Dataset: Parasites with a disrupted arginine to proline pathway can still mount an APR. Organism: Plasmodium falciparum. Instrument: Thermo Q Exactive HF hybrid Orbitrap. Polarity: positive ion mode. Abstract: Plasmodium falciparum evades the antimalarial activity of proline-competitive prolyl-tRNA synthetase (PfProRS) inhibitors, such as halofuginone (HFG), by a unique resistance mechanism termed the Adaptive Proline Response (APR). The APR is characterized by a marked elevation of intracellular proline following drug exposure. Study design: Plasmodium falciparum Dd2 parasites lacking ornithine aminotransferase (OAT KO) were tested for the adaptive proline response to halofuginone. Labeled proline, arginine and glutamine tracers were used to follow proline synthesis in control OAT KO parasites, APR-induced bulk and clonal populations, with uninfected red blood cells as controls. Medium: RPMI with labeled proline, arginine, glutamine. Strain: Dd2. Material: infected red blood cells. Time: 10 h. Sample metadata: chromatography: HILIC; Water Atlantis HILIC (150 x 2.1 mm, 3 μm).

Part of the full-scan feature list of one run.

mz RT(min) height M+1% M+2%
100.075 8.82 2.8e6 - -
196.181 8.83 3.6e6 12 1
118.086 8.83 1.1e6 - -
124.087 8.83 1.0e6 - -
279.093 8.83 9.8e5 - -
139.988 8.83 4.6e5 - -
158.027 8.83 1.7e6 - -
118.065 8.84 5.8e5 - -
172.133 8.84 5.6e5 - -
196.181 8.85 3.7e6 - -
110.009 8.85 2.6e6 - -
130.159 8.85 6.8e5 - -
74.096 8.86 2.3e6 - -
205.126 8.86 9.4e5 5 -
216.085 8.86 1.1e6 - -
141.000 8.86 6.9e5 - -
74.096 8.87 2.4e6 - -
144.982 8.87 7.7e5 - -
102.128 8.87 5.2e5 - -
128.019 8.88 1.3e6 - -
118.086 8.88 1.2e6 - -
163.133 8.88 4.9e5 - -
262.164 8.88 4.9e5 12 -
146.980 8.88 4.3e5 5 -
74.096 8.89 2.1e6 - -
158.027 8.90 1.6e6 - -
167.013 8.91 1.3e6 - -
146.117 8.92 3.3e6 - -
118.086 8.92 1.4e6 - -
144.982 8.92 7.7e5 - -
172.133 8.92 5.1e5 - -
163.133 8.92 4.0e5 - -
152.947 8.93 4.1e5 - -
84.960 8.93 1.9e6 - -
130.159 8.93 6.7e5 - -
104.107 8.94 5.4e5 - -
163.133 8.94 4.8e5 - -
158.027 8.95 2.1e6 - -
118.086 8.95 2.1e6 - -
204.123 8.95 5.6e5 - -
167.013 8.96 3.4e6 - -
162.112 8.96 1.3e6 - -
152.947 8.96 6.3e5 3 -
187.225 8.97 1.2e6 - -
216.085 8.97 1.2e6 - -
110.009 8.97 1.2e6 - -
141.000 8.97 8.0e5 - -
182.985 8.98 6.0e5 - -
163.116 8.98 4.7e5 - -
247.166 8.99 1.4e6 - -
124.087 8.99 9.4e5 - -
130.159 8.99 7.0e5 - -
152.947 8.99 6.4e5 - -
172.133 8.99 6.2e5 - -
102.128 8.99 5.2e5 - -
141.958 8.99 5.1e5 - -
84.960 8.99 3.3e6 - -
143.997 8.99 1.3e6 - -
144.982 8.99 8.1e5 - -
140.068 8.99 5.0e5 - -
188.128 9.01 8.2e5 10 -
84.960 9.01 3.2e6 - -
199.188 9.01 5.7e5 - -
100.075 9.02 2.9e6 - -
141.000 9.02 6.1e5 - -
163.133 9.02 4.9e5 - -
184.985 9.02 7.1e5 - -
152.947 9.02 6.3e5 - -
163.116 9.03 5.7e5 - -
124.087 9.04 8.2e5 - -
156.042 9.04 5.5e5 - -
74.096 9.04 2.1e6 - -
144.982 9.04 9.2e5 - -
184.985 9.04 7.1e5 - -
102.128 9.04 5.2e5 - -
100.075 9.05 2.7e6 - -
130.159 9.05 7.0e5 - -
199.188 9.05 5.7e5 - -
163.133 9.05 4.5e5 - -
84.960 9.05 3.3e6 - -
74.096 9.06 2.1e6 - -
158.027 9.06 1.7e6 - -
152.947 9.06 6.2e5 - -
156.042 9.06 5.9e5 - -
102.128 9.06 5.3e5 - -
144.982 9.07 8.1e5 - -
84.960 9.07 3.2e6 - -
184.985 9.08 5.9e5 - -
158.027 9.10 2.0e6 - -
141.000 9.10 7.4e5 - -
132.121 9.10 6.2e5 - -
309.137 9.11 6.2e5 17 -
167.013 9.11 3.6e6 - -
156.042 9.11 7.0e5 - -
163.133 9.11 4.2e5 - -
182.985 9.11 3.9e5 - -
84.960 9.12 3.2e6 - -
74.096 9.12 2.2e6 - -
130.159 9.12 6.9e5 - -
144.982 9.13 7.8e5 - -
132.121 9.13 5.8e5 4 -
199.188 9.13 5.9e5 - -
196.169 9.14 3.1e6 - -
100.075 9.14 2.9e6 - -
152.947 9.14 6.1e5 - -
100.075 9.14 2.8e6 - -
140.068 9.15 1.6e6 6 -
163.133 9.15 4.9e5 - -
164.008 9.15 3.8e5 - -
158.027 9.16 1.8e6 - -
156.042 9.16 8.0e5 5 -
141.000 9.16 7.2e5 - -
144.982 9.17 7.7e5 - -
141.958 9.17 5.3e5 - -
152.947 9.17 5.3e5 - -
140.068 9.18 1.6e6 - -
124.087 9.18 8.0e5 - -
172.133 9.18 5.7e5 - -
151.035 9.18 4.6e5 - -
184.985 9.18 4.5e5 - -
74.096 9.18 2.1e6 - -
158.027 9.19 1.9e6 - -
216.085 9.19 1.0e6 - -
84.960 9.20 3.1e6 - -
142.026 9.20 1.8e6 - -
144.982 9.20 8.2e5 - -
152.947 9.20 5.7e5 - -
163.133 9.20 4.9e5 - -
74.096 9.21 1.9e6 - -
247.166 9.22 1.0e6 - -
140.068 9.22 8.6e5 - -
124.087 9.22 7.7e5 - -
172.133 9.22 5.8e5 - -
102.128 9.22 5.5e5 - -
167.013 9.22 3.3e6 - -
196.169 9.22 3.0e6 - -
74.096 9.22 2.1e6 - -
143.997 9.22 1.1e6 - -
167.013 9.24 3.0e6 - -
142.026 9.24 1.5e6 - -
143.997 9.24 1.0e6 - -
102.128 9.24 4.8e5 - -
196.169 9.25 3.1e6 1 -
375.223 9.26 6.1e5 19 -
167.013 9.26 2.6e6 - -
247.166 9.26 9.2e5 - -
74.096 9.28 2.0e6 - -
124.087 9.28 7.8e5 - -
216.085 9.28 1.1e6 - -
141.000 9.28 7.4e5 - -
118.065 9.29 5.9e5 - -
140.068 9.29 7.1e5 - -
131.118 9.29 5.6e5 - -
194.115 9.30 6.7e5 - -
157.170 9.30 3.1e6 - -
74.096 9.31 1.6e6 - -
131.118 9.31 4.7e5 - -
123.055 9.31 4.1e5 - -
157.170 9.32 3.6e6 10 -
167.013 9.32 2.6e6 - -
152.947 9.32 3.8e5 - -
141.000 9.32 8.4e5 - -
142.026 9.33 1.3e6 - -
292.197 9.33 6.1e5 12 -
665.119 9.34 4.6e5 - -
142.026 9.34 1.2e6 - -
157.170 9.35 2.2e6 - -
664.115 9.35 2.0e6 - -
196.169 9.36 3.2e6 - -
351.230 9.36 1.4e6 - -
199.101 9.36 1.0e6 - -
349.230 9.36 8.6e5 17 -
130.159 9.36 6.5e5 - -
353.230 9.36 6.4e5 - -
123.055 9.36 6.2e5 - -
294.197 9.36 4.8e5 - -
197.101 9.36 1.1e6 - -
74.096 9.37 1.8e6 - -
143.997 9.37 6.9e5 - -
118.065 9.37 6.2e5 - -
163.133 9.37 5.5e5 - -
102.128 9.37 5.5e5 - -
196.169 9.37 3.1e6 - -
100.075 9.38 3.0e6 - -
167.013 9.38 2.6e6 - -
176.116 9.38 1.3e6 - -
142.026 9.38 1.2e6 - -
197.101 9.38 1.1e6 8 -
130.097 9.38 6.4e5 - -
175.122 9.38 4.7e5 21 87
324.058 9.38 4.5e5 13 -
144.982 9.38 7.3e5 6 -
447.067 9.38 5.0e5 12 -
184.985 9.38 3.8e5 - -
144.102 9.39 2.4e6 - -
156.077 9.39 6.8e5 - -
141.000 9.39 6.2e5 - -
158.027 9.40 2.0e6 - -
176.116 9.40 8.4e5 - -
196.169 9.41 3.2e6 - -
144.102 9.41 2.6e6 8 -
74.096 9.41 2.1e6 - -
130.159 9.41 6.6e5 - -
172.133 9.41 6.1e5 - -
100.075 9.42 2.9e6 - -
167.013 9.42 2.1e6 - -
118.071 9.42 1.2e6 - -
158.027 9.43 1.9e6 - -
123.055 9.43 6.4e5 - -
199.188 9.43 6.3e5 5 -
143.997 9.43 6.1e5 - -
124.087 9.43 7.5e5 - -
100.075 9.44 3.0e6 - -
115.087 9.44 2.7e6 - -
155.079 9.44 4.7e5 - -
144.982 9.44 6.3e5 - -
117.087 9.45 3.5e6 - -
167.013 9.45 1.6e6 - -
70.065 9.45 8.4e5 - -
197.101 9.46 5.6e5 - -
74.096 9.46 2.0e6 - -
124.087 9.46 7.2e5 - -
100.075 9.46 2.9e6 - -
156.076 9.46 2.8e6 - -
172.133 9.46 6.1e5 - -
118.086 9.47 3.0e6 - -
144.982 9.47 6.4e5 - -
134.094 9.47 4.6e5 - -
136.101 9.47 1.2e6 - -
158.027 9.48 2.1e6 - -
177.061 9.48 7.9e5 8 70
70.065 9.49 1.4e6 7 3
217.049 9.49 5.3e5 10 54
155.079 9.49 3.0e6 - -
157.079 9.49 1.9e6 5 -
71.062 9.49 8.5e5 5 -
158.027 9.50 2.4e6 - -
216.085 9.50 1.3e6 - -
141.000 9.50 7.7e5 - -
89.107 9.51 2.9e6 - -
216.085 9.51 1.1e6 - -
74.096 9.52 1.9e6 - -
167.013 9.52 1.4e6 - -
84.960 9.52 1.4e6 - -
136.101 9.52 7.0e5 - -
100.075 9.53 2.8e6 - -
84.081 9.54 2.3e6 - -
134.100 9.54 1.3e6 - -
129.102 9.54 8.4e5 - -
71.062 9.54 3.9e5 - -
117.087 9.56 3.2e6 4 -
100.075 9.56 2.7e6 - -
196.169 9.56 2.7e6 - -
90.104 9.56 1.2e6 5 -
189.134 9.56 2.4e6 - -
73.078 9.56 1.7e6 - -
84.960 9.56 1.1e6 - -
70.065 9.56 6.8e5 - -
158.027 9.57 2.1e6 - -
170.098 9.57 1.0e6 - -
189.134 9.57 2.7e6 8 9
155.079 9.57 1.6e6 - -
117.087 9.58 2.9e6 - -
148.109 9.58 1.4e6 - -
100.075 9.58 2.8e6 - -
118.086 9.58 2.4e6 - -
359.163 9.58 2.2e6 15 -
74.096 9.58 1.6e6 - -
73.084 9.58 1.4e6 - -
527.251 9.58 1.2e6 21 -
118.065 9.58 6.2e5 - -
117.074 9.59 1.5e6 - -
231.065 9.59 1.2e6 10 -
309.165 9.59 1.1e6 15 -
255.145 9.59 4.2e5 - -
117.087 9.60 2.2e6 - -
115.087 9.60 3.3e6 - -
74.096 9.60 1.7e6 - -
331.147 9.60 6.7e5 12 -
196.169 9.61 3.0e6 - -
185.068 9.61 5.1e5 - -
100.075 9.61 2.8e6 - -
90.104 9.61 1.1e6 - -
84.960 9.63 1.2e6 - -
134.100 9.63 7.0e5 - -
100.075 9.64 2.8e6 - -
176.122 9.64 7.6e5 - -
141.000 9.65 7.6e5 - -
229.154 9.65 1.1e6 11 -
203.150 9.65 5.9e5 10 -
100.075 9.66 2.7e6 - -
118.086 9.66 2.3e6 - -
167.013 9.66 1.1e6 - -
117.087 9.66 1.3e6 4 -
118.065 9.66 6.2e5 - -
142.026 9.66 5.9e5 - -
231.116 9.67 5.8e5 - -
125.986 9.67 3.2e6 - -
196.169 9.67 3.1e6 - -
100.075 9.67 3.1e6 - -
117.087 9.67 8.1e5 - -
115.087 9.67 1.6e6 - -
147.109 9.67 3.9e5 - -
203.150 9.68 5.6e5 - -
73.084 9.68 4.5e5 - -
117.087 9.69 6.5e5 4 -
73.078 9.69 5.9e5 - -
74.096 9.70 1.9e6 - -
142.026 9.70 6.1e5 - -
90.104 9.70 4.9e5 - -
158.027 9.71 2.7e6 - -
124.087 9.71 6.6e5 - -
100.075 9.71 2.9e6 - -
167.013 9.71 1.2e6 - -
144.982 9.71 6.7e5 - -
163.133 9.71 5.1e5 - -
102.128 9.72 5.4e5 - -
89.107 9.73 2.8e6 - -
124.087 9.73 6.8e5 - -
84.960 9.73 1.1e6 1 -
115.087 9.74 5.3e5 - -
142.026 9.74 5.0e5 - -
130.159 9.74 6.4e5 - -
102.128 9.74 5.3e5 - -
130.086 9.74 2.8e6 - -
116.071 9.74 1.7e6 - -
199.188 9.74 5.6e5 - -
158.027 9.75 1.8e6 - -
141.000 9.75 6.7e5 - -
148.116 9.75 5.0e5 - -
124.087 9.76 6.2e5 - -
100.075 9.76 2.9e6 - -
118.065 9.76 5.8e5 - -
141.000 9.77 6.1e5 - -
142.026 9.77 5.1e5 - -
122.071 9.77 4.6e5 - -
167.013 9.78 1.0e6 - -
172.133 9.78 5.8e5 - -
158.027 9.79 2.2e6 - -
122.071 9.79 1.7e6 - -
216.085 9.79 1.2e6 - -
141.000 9.79 7.4e5 - -
118.065 9.79 5.6e5 - -
84.081 9.79 4.5e5 - -
130.086 9.79 1.5e6 - -
133.097 9.79 7.7e5 - -
130.159 9.79 6.0e5 - -
124.087 9.80 6.3e5 - -
144.982 9.80 6.3e5 - -
125.986 9.81 2.8e6 - -
279.092 9.81 1.2e6 - -
124.087 9.81 7.4e5 - -
196.169 9.81 3.1e6 - -
144.048 9.81 1.7e6 - -
167.013 9.81 1.0e6 - -
174.160 9.81 8.5e5 - -
102.128 9.81 5.0e5 - -
142.026 9.81 4.9e5 - -
135.097 9.81 4.0e5 - -
74.096 9.82 1.9e6 - -
100.075 9.83 3.0e6 - -
203.150 9.83 1.7e6 - -
130.159 9.83 7.0e5 - -
143.997 9.83 4.3e5 - -
144.048 9.83 2.8e6 7 -
234.181 9.83 2.1e6 11 -
144.982 9.83 6.4e5 - -
199.188 9.83 6.1e5 - -
197.173 9.83 4.6e5 7 -
141.000 9.84 6.9e5 - -
133.097 9.84 5.4e5 - -
100.075 9.85 2.7e6 - -
203.150 9.85 1.4e6 - -
167.013 9.85 8.9e5 - -
199.188 9.85 6.5e5 - -
118.065 9.85 6.1e5 - -
100.075 9.86 2.9e6 - -
125.986 9.86 2.5e6 - -
167.013 9.86 1.1e6 - -
130.086 9.86 9.9e5 - -
172.133 9.86 6.8e5 - -
130.159 9.86 6.6e5 - -
163.133 9.86 5.4e5 - -
118.086 9.86 1.5e6 - -
142.026 9.86 4.5e5 - -
196.169 9.87 2.9e6 - -
74.096 9.87 1.9e6 - -
247.166 9.87 7.9e5 - -
124.087 9.87 7.0e5 - -
266.108 9.87 4.6e5 - -
188.175 9.87 4.2e5 - -
279.093 9.87 1.1e6 - -
144.982 9.87 6.3e5 - -
102.128 9.87 5.1e5 - -
141.000 9.88 7.2e5 - -
144.048 9.88 1.9e6 - -
100.075 9.88 2.9e6 - -
118.086 9.88 1.6e6 - -
167.013 9.88 1.0e6 - -
124.087 9.88 6.6e5 - -
